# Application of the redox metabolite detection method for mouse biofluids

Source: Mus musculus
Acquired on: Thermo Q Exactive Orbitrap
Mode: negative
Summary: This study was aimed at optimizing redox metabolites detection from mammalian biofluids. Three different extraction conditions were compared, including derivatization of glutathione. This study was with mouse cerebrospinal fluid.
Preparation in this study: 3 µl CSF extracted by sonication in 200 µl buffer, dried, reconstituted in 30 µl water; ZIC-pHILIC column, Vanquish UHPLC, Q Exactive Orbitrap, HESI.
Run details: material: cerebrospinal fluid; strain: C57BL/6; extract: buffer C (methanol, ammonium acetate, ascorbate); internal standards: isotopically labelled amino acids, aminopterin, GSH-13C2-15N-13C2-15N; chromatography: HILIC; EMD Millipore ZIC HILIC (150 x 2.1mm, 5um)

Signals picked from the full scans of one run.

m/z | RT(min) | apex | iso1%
228.205 | 15.44 | 2.7e4 | -
201.113 | 15.44 | 2.5e4 | -
306.898 | 15.44 | 2.3e4 | -
112.040 | 15.46 | 2.5e4 | -
157.051 | 15.49 | 2.4e4 | -
351.057 | 15.54 | 1.6e5 | -
74.991 | 15.54 | 5.9e4 | -
332.063 | 15.54 | 5.6e4 | -
253.002 | 15.54 | 3.5e4 | -
278.999 | 15.54 | 2.9e4 | -
295.886 | 15.54 | 2.3e4 | -
221.182 | 15.54 | 2.2e4 | -
151.077 | 15.56 | 2.3e4 | -
111.045 | 15.59 | 2.5e4 | -
312.914 | 15.59 | 2.3e4 | -
151.051 | 15.61 | 2.6e4 | -
158.976 | 15.61 | 2.2e4 | -
153.031 | 15.61 | 2.1e4 | -
94.993 | 15.64 | 1.9e5 | -
128.035 | 15.64 | 1.8e5 | -
116.080 | 15.64 | 3.2e4 | -
227.072 | 15.64 | 2.7e4 | -
144.976 | 15.64 | 2.2e4 | -
194.940 | 15.66 | 3.4e4 | -
132.868 | 15.66 | 3.0e4 | -
166.023 | 15.66 | 2.1e4 | -
156.943 | 15.69 | 1.9e5 | -
232.925 | 15.69 | 7.8e4 | -
188.955 | 15.69 | 3.2e4 | -
306.985 | 15.69 | 2.5e4 | -
426.938 | 15.69 | 2.3e4 | -
222.915 | 15.71 | 1.5e5 | -
125.097 | 15.71 | 2.5e4 | -
134.973 | 15.74 | 2.2e4 | -
351.058 | 15.76 | 4.0e4 | -
93.019 | 15.76 | 3.8e4 | -
96.978 | 15.79 | 7.5e4 | -
127.040 | 15.79 | 2.5e4 | -
103.004 | 15.79 | 2.3e4 | -
131.072 | 15.84 | 2.5e4 | -
220.147 | 15.86 | 3.5e4 | -
125.061 | 15.86 | 2.2e4 | -
294.180 | 15.88 | 2.5e4 | -
154.948 | 15.91 | 1.4e5 | -
280.905 | 15.91 | 3.0e4 | -
298.047 | 15.91 | 2.8e4 | -
313.931 | 15.94 | 3.5e4 | -
93.019 | 15.96 | 3.1e4 | -
306.897 | 15.96 | 2.2e4 | -
135.030 | 15.99 | 2.6e5 | -
254.015 | 15.99 | 2.8e4 | -
125.900 | 16.01 | 2.6e4 | -
149.097 | 16.04 | 2.7e4 | -
135.945 | 16.04 | 2.2e4 | -
93.019 | 16.06 | 2.3e4 | -
153.031 | 16.11 | 2.2e4 | -
96.978 | 16.14 | 6.5e4 | -
90.971 | 16.19 | 2.0e5 | -
173.958 | 16.19 | 4.9e4 | -
276.932 | 16.19 | 2.3e4 | -
149.010 | 16.22 | 2.7e4 | -
96.985 | 16.22 | 2.6e4 | -
194.906 | 16.22 | 2.5e4 | -
299.044 | 16.29 | 2.3e4 | -
213.143 | 16.32 | 2.3e4 | -
96.977 | 16.34 | 6.4e4 | -
94.993 | 16.37 | 2.0e5 | -
93.019 | 16.37 | 2.4e4 | -
394.966 | 16.49 | 2.5e5 | 13
223.134 | 16.52 | 2.5e4 | -
224.083 | 16.52 | 2.4e4 | -
174.017 | 16.52 | 2.3e4 | -
93.019 | 16.54 | 2.9e4 | -
332.063 | 16.57 | 1.6e5 | 8
351.057 | 16.57 | 1.2e5 | -
364.991 | 16.57 | 3.7e4 | -
295.885 | 16.57 | 2.7e4 | -
183.103 | 16.57 | 2.5e4 | -
278.999 | 16.57 | 2.5e4 | -
276.992 | 16.57 | 2.4e4 | -
131.071 | 16.57 | 2.3e4 | -
112.999 | 16.59 | 2.3e4 | -
76.970 | 16.62 | 1.7e5 | -
119.050 | 16.62 | 2.6e4 | -
168.961 | 16.64 | 2.4e4 | -
128.035 | 16.67 | 2.0e5 | -
332.063 | 16.67 | 8.5e4 | -
351.057 | 16.67 | 6.0e4 | -
175.033 | 16.67 | 3.9e4 | -
364.992 | 16.67 | 3.4e4 | -
94.993 | 16.72 | 2.6e5 | -
294.179 | 16.74 | 2.9e4 | -
93.019 | 16.74 | 2.6e4 | -
187.061 | 16.74 | 2.2e4 | -
86.025 | 16.74 | 2.2e4 | -
152.035 | 16.77 | 3.0e4 | -
175.033 | 16.77 | 2.9e4 | -
188.955 | 16.79 | 2.5e4 | -
166.054 | 16.84 | 6.3e4 | -
364.991 | 16.86 | 2.2e4 | -
